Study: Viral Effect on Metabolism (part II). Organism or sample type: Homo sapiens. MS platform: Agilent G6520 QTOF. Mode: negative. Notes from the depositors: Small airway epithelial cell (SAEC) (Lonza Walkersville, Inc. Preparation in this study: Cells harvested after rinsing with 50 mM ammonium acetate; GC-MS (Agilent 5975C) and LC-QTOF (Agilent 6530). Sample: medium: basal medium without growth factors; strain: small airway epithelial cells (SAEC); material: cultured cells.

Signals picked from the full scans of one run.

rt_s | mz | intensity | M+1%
966 | 262.074 | 1.2e3 | -
967 | 291.102 | 1.7e3 | -
967 | 592.332 | 1.4e3 | -
967 | 392.245 | 1.2e3 | -
968 | 489.285 | 2.1e3 | -
968 | 445.287 | 1.6e3 | -
968 | 365.109 | 1.1e3 | -
969 | 583.355 | 2.1e3 | -
969 | 446.279 | 1.5e3 | -
969 | 462.290 | 1.3e3 | -
969 | 492.327 | 1.3e3 | -
969 | 280.985 | 1.1e3 | -
969 | 259.223 | 1.1e3 | -
969 | 389.263 | 1.1e3 | -
969 | 429.266 | 1.1e3 | -
970 | 423.326 | 1.3e3 | -
971 | 420.265 | 1.3e3 | -
971 | 217.101 | 1.3e3 | -
971 | 537.339 | 1.3e3 | -
972 | 419.270 | 1.6e3 | -
972 | 329.027 | 1.2e3 | -
973 | 303.217 | 1.2e3 | -
974 | 490.308 | 1.6e3 | -
976 | 451.306 | 1.2e3 | -
976 | 301.236 | 1.2e3 | -
977 | 278.154 | 1.2e3 | -
978 | 511.312 | 1.3e3 | -
979 | 143.012 | 2.2e3 | -
982 | 259.021 | 1.7e3 | -
982 | 420.259 | 1.2e3 | -
985 | 122.133 | 1.3e3 | -
986 | 490.310 | 1.8e3 | -
987 | 495.290 | 1.1e3 | -
988 | 563.355 | 1.4e3 | -
988 | 225.078 | 1.3e3 | -
989 | 609.357 | 1.9e3 | -
990 | 240.870 | 1.5e3 | -
990 | 122.968 | 1.3e3 | -
990 | 464.301 | 1.3e3 | -
990 | 444.258 | 1.2e3 | -
990 | 162.894 | 1.1e3 | -
990 | 457.288 | 1.1e3 | -
991 | 263.035 | 1.3e3 | -
992 | 132.999 | 2.0e3 | -
992 | 230.995 | 1.2e3 | -
993 | 492.328 | 1.3e3 | -
994 | 462.289 | 1.5e3 | -
995 | 419.274 | 1.9e3 | -
995 | 404.233 | 1.7e3 | -
995 | 230.989 | 1.3e3 | -
998 | 287.224 | 1.5e3 | -
998 | 259.226 | 1.2e3 | -
999 | 474.287 | 1.7e3 | -
999 | 315.214 | 1.2e3 | -
1001 | 389.265 | 1.5e3 | -
1001 | 323.040 | 1.2e3 | -
1002 | 583.348 | 2.3e3 | -
1002 | 490.302 | 1.6e3 | -
1002 | 430.252 | 1.3e3 | -
1004 | 423.323 | 1.5e3 | -
1004 | 531.278 | 1.4e3 | -
1005 | 446.277 | 1.4e3 | -
1006 | 195.033 | 1.5e3 | -
1006 | 291.032 | 1.2e3 | -
1007 | 445.290 | 1.8e3 | -
1007 | 241.218 | 1.6e3 | -
1008 | 297.206 | 1.6e3 | -
1008 | 474.282 | 1.6e3 | -
1008 | 199.171 | 1.2e3 | -
1009 | 451.311 | 1.1e3 | -
1010 | 392.241 | 1.5e3 | -
1010 | 137.027 | 1.4e3 | -
1011 | 330.991 | 1.3e3 | -
1012 | 194.940 | 2.2e3 | -
1012 | 460.307 | 1.7e3 | -
1012 | 286.049 | 1.1e3 | -
1012 | 345.008 | 1.1e3 | -
1013 | 347.212 | 2.4e3 | -
1013 | 337.231 | 1.1e3 | -
1014 | 234.920 | 1.5e3 | -
1014 | 490.307 | 1.5e3 | -
1015 | 418.251 | 2.2e3 | -
1015 | 420.261 | 1.3e3 | -
1016 | 415.278 | 1.5e3 | -
1016 | 225.077 | 1.5e3 | -
1016 | 325.023 | 1.2e3 | -
1017 | 457.290 | 1.2e3 | -
1017 | 299.220 | 1.2e3 | -
1017 | 312.990 | 1.2e3 | -
1017 | 321.203 | 1.2e3 | -
1019 | 462.284 | 1.4e3 | -
1019 | 122.969 | 1.4e3 | -
1019 | 235.111 | 1.2e3 | -
1020 | 436.284 | 1.7e3 | -
1021 | 181.001 | 1.2e3 | -
1021 | 517.285 | 1.1e3 | -
1022 | 301.238 | 1.4e3 | -
1022 | 592.331 | 1.4e3 | -
1022 | 464.297 | 1.1e3 | -
1024 | 186.980 | 1.6e3 | -
1024 | 230.991 | 1.6e3 | -
1024 | 474.286 | 1.5e3 | -
1024 | 278.153 | 1.4e3 | -
1025 | 440.026 | 1.5e3 | -
1025 | 423.321 | 1.5e3 | -
1026 | 490.304 | 1.4e3 | -
1027 | 263.038 | 1.6e3 | -
1027 | 515.291 | 1.4e3 | -
1028 | 511.302 | 1.4e3 | -
1028 | 537.341 | 1.3e3 | -
1030 | 116.930 | 1.7e3 | -
1030 | 199.170 | 1.2e3 | -
1030 | 192.905 | 1.1e3 | -
1031 | 477.328 | 2.2e3 | -
1031 | 318.148 | 1.4e3 | -
1031 | 389.267 | 1.3e3 | -
1031 | 299.219 | 1.2e3 | -
1031 | 281.248 | 1.2e3 | -
1031 | 305.267 | 1.1e3 | -
1031 | 485.260 | 1.1e3 | -
1032 | 451.317 | 1.3e3 | -
1034 | 291.215 | 2.3e3 | -
1034 | 445.289 | 2.0e3 | -
1034 | 176.929 | 1.2e3 | -
1035 | 625.399 | 1.6e3 | -
1035 | 392.243 | 1.5e3 | -
1035 | 361.190 | 1.3e3 | -
1035 | 457.290 | 1.1e3 | -
1036 | 325.017 | 1.5e3 | -
1036 | 563.359 | 1.3e3 | -
1036 | 195.036 | 1.3e3 | -
1036 | 303.216 | 1.2e3 | -
1036 | 263.103 | 1.1e3 | -
1038 | 297.202 | 1.6e3 | -
1039 | 565.323 | 1.7e3 | -
1039 | 299.222 | 1.2e3 | -
1039 | 601.342 | 1.1e3 | -
1040 | 291.101 | 2.0e3 | 21
1041 | 462.287 | 1.5e3 | -
1041 | 330.989 | 1.4e3 | -
1041 | 234.923 | 1.2e3 | -
1041 | 130.995 | 1.2e3 | -
1041 | 485.269 | 1.1e3 | -
1042 | 312.988 | 1.6e3 | -
1042 | 423.320 | 1.5e3 | -
1042 | 592.330 | 1.4e3 | -
1042 | 321.199 | 1.2e3 | -
1043 | 583.348 | 2.3e3 | -
1043 | 271.080 | 2.0e3 | -
1043 | 273.240 | 1.6e3 | -
1043 | 464.290 | 1.1e3 | -
1044 | 291.105 | 1.6e3 | -
1044 | 287.228 | 1.6e3 | -
1045 | 624.406 | 2.3e3 | -
1045 | 492.329 | 1.4e3 | -
1045 | 230.993 | 1.3e3 | -
1045 | 420.253 | 1.2e3 | -
1046 | 563.355 | 1.2e3 | -
1046 | 430.249 | 1.1e3 | -
1047 | 241.217 | 1.6e3 | -
1047 | 537.335 | 1.2e3 | -
1047 | 211.064 | 1.2e3 | -
1048 | 419.272 | 2.2e3 | -
1048 | 564.343 | 1.3e3 | -
1048 | 491.289 | 1.2e3 | -
1049 | 210.916 | 1.8e3 | -
1049 | 259.225 | 1.3e3 | -
1049 | 488.290 | 1.1e3 | -
1050 | 423.323 | 1.6e3 | -
1050 | 261.128 | 1.4e3 | -
1050 | 584.333 | 1.2e3 | -
1050 | 471.273 | 1.1e3 | -
1051 | 255.021 | 1.2e3 | -
1051 | 278.154 | 1.2e3 | -
1052 | 431.275 | 1.5e3 | -
1053 | 233.925 | 1.6e3 | -
1053 | 334.145 | 1.5e3 | -
1053 | 375.181 | 1.5e3 | -
1053 | 303.217 | 1.3e3 | -
1054 | 609.355 | 2.4e3 | -
1054 | 457.290 | 1.2e3 | -
1054 | 366.229 | 1.1e3 | -
1055 | 514.299 | 1.8e3 | -
1055 | 584.338 | 1.2e3 | 58
1055 | 637.354 | 1.2e3 | -
1056 | 318.148 | 1.5e3 | -
1056 | 345.011 | 1.2e3 | -
1057 | 460.307 | 1.7e3 | -
1057 | 565.326 | 1.6e3 | -
1057 | 566.317 | 1.2e3 | -
1057 | 650.422 | 1.2e3 | -
1058 | 192.904 | 1.4e3 | -
1058 | 377.188 | 1.2e3 | -
1059 | 271.083 | 1.9e3 | -
1059 | 130.995 | 1.4e3 | -
1060 | 511.299 | 1.5e3 | -
1060 | 389.262 | 1.1e3 | -
1061 | 488.283 | 1.7e3 | -
1061 | 325.020 | 1.7e3 | -
1061 | 420.263 | 1.3e3 | -
1061 | 517.287 | 1.2e3 | -
1063 | 220.066 | 1.9e3 | -
1063 | 330.993 | 1.6e3 | -
1063 | 195.040 | 1.6e3 | -
1063 | 451.308 | 1.5e3 | -
1063 | 490.302 | 1.4e3 | -
1063 | 315.219 | 1.2e3 | -
1064 | 551.040 | 1.8e3 | -
1064 | 316.974 | 1.8e3 | -
1064 | 61.989 | 1.4e3 | -
1064 | 278.156 | 1.2e3 | -
1064 | 257.000 | 1.2e3 | -
1065 | 501.266 | 1.2e3 | -
1066 | 192.070 | 1.9e3 | -
1066 | 431.276 | 1.3e3 | -
1066 | 446.280 | 1.2e3 | -
1067 | 474.281 | 1.4e3 | -
1067 | 230.992 | 1.2e3 | -
1068 | 245.007 | 1.8e3 | -
1068 | 278.154 | 1.5e3 | -
1069 | 225.078 | 1.6e3 | -
1069 | 303.013 | 1.4e3 | -
1069 | 157.018 | 1.1e3 | -
1071 | 490.294 | 1.3e3 | -
1073 | 299.220 | 1.3e3 | -
1074 | 642.000 | 1.6e3 | -
1075 | 621.357 | 1.2e3 | -
1076 | 199.043 | 1.4e3 | -
1076 | 679.961 | 1.3e3 | -
1076 | 657.974 | 1.2e3 | -
1076 | 375.180 | 1.1e3 | -
1076 | 408.011 | 1.1e3 | -
1077 | 134.041 | 2.2e3 | -
1077 | 196.038 | 2.2e3 | -
1077 | 228.979 | 2.1e3 | -
1077 | 301.015 | 1.7e3 | -
1077 | 179.031 | 1.5e3 | -
1077 | 984.004 | 1.2e3 | -
1077 | 820.044 | 1.1e3 | -
1078 | 195.036 | 1.4e3 | -
1078 | 281.249 | 1.1e3 | -
1079 | 294.994 | 2.0e3 | -
1079 | 286.101 | 1.4e3 | -
1079 | 261.127 | 1.2e3 | -
1080 | 253.073 | 2.4e3 | -
1080 | 85.030 | 1.4e3 | -
1082 | 462.281 | 1.2e3 | -
1083 | 234.922 | 1.2e3 | -
1083 | 389.265 | 1.1e3 | -
1084 | 391.248 | 2.2e3 | -
1084 | 511.293 | 1.4e3 | -
1084 | 448.025 | 1.2e3 | -
1084 | 474.286 | 1.2e3 | -
1085 | 477.326 | 1.7e3 | -
1085 | 389.270 | 1.1e3 | -
1086 | 180.993 | 1.3e3 | -
1087 | 274.053 | 1.2e3 | -
1090 | 78.960 | 1.7e3 | -
1090 | 262.964 | 1.5e3 | -
1090 | 284.945 | 1.1e3 | -
1091 | 394.928 | 2.0e3 | -
1091 | 166.975 | 1.6e3 | -
1091 | 420.264 | 1.1e3 | -
1091 | 430.915 | 1.1e3 | -
1093 | 419.039 | 1.5e3 | -
1095 | 377.026 | 1.5e3 | -
1098 | 325.022 | 1.8e3 | -
1098 | 359.201 | 1.4e3 | -
1099 | 418.249 | 1.7e3 | -
1099 | 310.906 | 1.3e3 | -
1100 | 418.254 | 1.6e3 | -
1101 | 271.079 | 1.8e3 | -
1102 | 255.021 | 1.2e3 | -
1103 | 171.139 | 1.6e3 | -
1103 | 241.217 | 1.4e3 | -
1103 | 334.145 | 1.3e3 | -
1103 | 195.034 | 1.3e3 | -
1104 | 225.075 | 1.4e3 | -
1104 | 490.303 | 1.3e3 | -
1105 | 406.248 | 1.5e3 | -
1106 | 515.287 | 1.3e3 | -
1106 | 485.261 | 1.2e3 | -
1107 | 220.066 | 1.9e3 | -
1107 | 460.307 | 1.6e3 | -
1107 | 133.001 | 1.5e3 | -
1107 | 274.054 | 1.2e3 | -
1107 | 303.216 | 1.2e3 | -
1107 | 327.016 | 1.2e3 | -
1107 | 478.318 | 1.1e3 | -
1108 | 446.277 | 1.5e3 | -
1108 | 375.182 | 1.3e3 | -
1108 | 451.313 | 1.3e3 | -
1108 | 564.347 | 1.2e3 | -
1109 | 263.038 | 1.7e3 | -
1109 | 173.078 | 1.4e3 | -
1110 | 477.332 | 2.2e3 | -
1110 | 330.995 | 1.8e3 | -
1110 | 404.233 | 1.6e3 | -
1111 | 445.288 | 1.9e3 | -
1111 | 234.925 | 1.5e3 | -
1111 | 538.328 | 1.4e3 | -
1111 | 502.348 | 1.1e3 | -
1112 | 415.281 | 1.8e3 | -
1112 | 488.287 | 1.3e3 | -
1112 | 420.257 | 1.1e3 | -
1112 | 566.315 | 1.1e3 | -
1113 | 375.179 | 1.8e3 | -
1114 | 514.299 | 1.9e3 | -
1114 | 235.111 | 1.2e3 | -
1115 | 446.270 | 1.2e3 | -
1116 | 132.998 | 1.9e3 | -
1116 | 637.354 | 1.2e3 | -
1116 | 255.019 | 1.1e3 | -
1117 | 304.171 | 2.0e3 | -
1118 | 297.202 | 2.0e3 | -
1118 | 420.264 | 1.3e3 | -
1118 | 389.267 | 1.3e3 | -
1119 | 418.255 | 1.8e3 | -
1119 | 474.283 | 1.3e3 | -
1120 | 262.075 | 1.3e3 | -
1120 | 515.289 | 1.3e3 | -
1121 | 133.001 | 1.6e3 | -
1122 | 78.960 | 2.2e3 | -
1122 | 490.309 | 1.5e3 | -
1122 | 436.282 | 1.4e3 | -
1122 | 303.217 | 1.3e3 | -
1122 | 339.034 | 1.3e3 | -
1123 | 225.078 | 1.3e3 | -
1123 | 406.252 | 1.2e3 | -
1125 | 287.223 | 1.9e3 | -
1126 | 504.998 | 1.1e3 | -
1127 | 408.012 | 1.4e3 | -
1127 | 275.018 | 1.3e3 | -
1128 | 158.927 | 1.7e3 | -
1128 | 853.050 | 1.3e3 | -
1130 | 462.290 | 1.3e3 | -
1130 | 464.296 | 1.2e3 | -
1131 | 565.324 | 1.7e3 | -
1132 | 334.256 | 1.2e3 | -
1134 | 167.025 | 2.0e3 | -
1134 | 255.022 | 1.2e3 | -
1135 | 477.327 | 1.8e3 | -
1135 | 431.275 | 1.6e3 | -
1135 | 263.037 | 1.4e3 | -
1135 | 488.295 | 1.3e3 | -
1135 | 492.326 | 1.3e3 | -
1136 | 462.281 | 1.2e3 | -
1136 | 134.973 | 1.1e3 | -
1137 | 460.308 | 1.7e3 | -
1137 | 499.275 | 1.3e3 | -
1137 | 485.259 | 1.3e3 | -
1138 | 271.081 | 2.1e3 | -
1138 | 490.304 | 1.4e3 | -
1138 | 319.264 | 1.2e3 | -
1138 | 230.995 | 1.2e3 | -
1139 | 625.397 | 1.5e3 | -
1139 | 225.073 | 1.3e3 | -
1140 | 259.226 | 1.7e3 | -
1140 | 303.218 | 1.3e3 | -
1141 | 389.264 | 1.2e3 | -
1142 | 583.347 | 2.2e3 | -
1142 | 375.181 | 1.5e3 | -
1142 | 255.022 | 1.2e3 | -
1142 | 471.266 | 1.1e3 | -
1143 | 475.302 | 2.3e3 | -
1143 | 254.022 | 1.8e3 | -
1143 | 351.095 | 1.6e3 | -
1143 | 261.127 | 1.4e3 | -
1143 | 451.313 | 1.3e3 | -
1144 | 635.362 | 1.2e3 | -
1144 | 537.338 | 1.1e3 | -
1145 | 462.288 | 1.3e3 | -
1146 | 490.304 | 1.5e3 | -
1146 | 511.296 | 1.5e3 | -
1147 | 192.903 | 1.7e3 | -
1147 | 365.109 | 1.4e3 | -
1147 | 564.343 | 1.2e3 | -
1149 | 409.279 | 2.1e3 | -
1149 | 291.101 | 2.0e3 | -
1149 | 488.286 | 1.2e3 | -
1149 | 431.273 | 1.2e3 | -
1149 | 377.187 | 1.1e3 | -
1150 | 220.066 | 1.7e3 | -
1150 | 420.254 | 1.3e3 | -
1151 | 130.996 | 1.1e3 | -
1152 | 195.036 | 1.5e3 | -
1152 | 303.216 | 1.2e3 | -
1153 | 474.279 | 1.6e3 | -
1154 | 474.285 | 1.2e3 | -
1155 | 345.011 | 1.4e3 | -
1155 | 592.331 | 1.3e3 | -
1155 | 286.100 | 1.3e3 | -
1156 | 451.307 | 1.5e3 | -
1157 | 445.285 | 1.7e3 | -
1157 | 610.351 | 1.2e3 | -
1157 | 485.260 | 1.2e3 | -
1158 | 446.272 | 1.4e3 | -
1158 | 178.985 | 1.4e3 | -
1158 | 478.320 | 1.3e3 | -
1160 | 132.998 | 2.1e3 | -
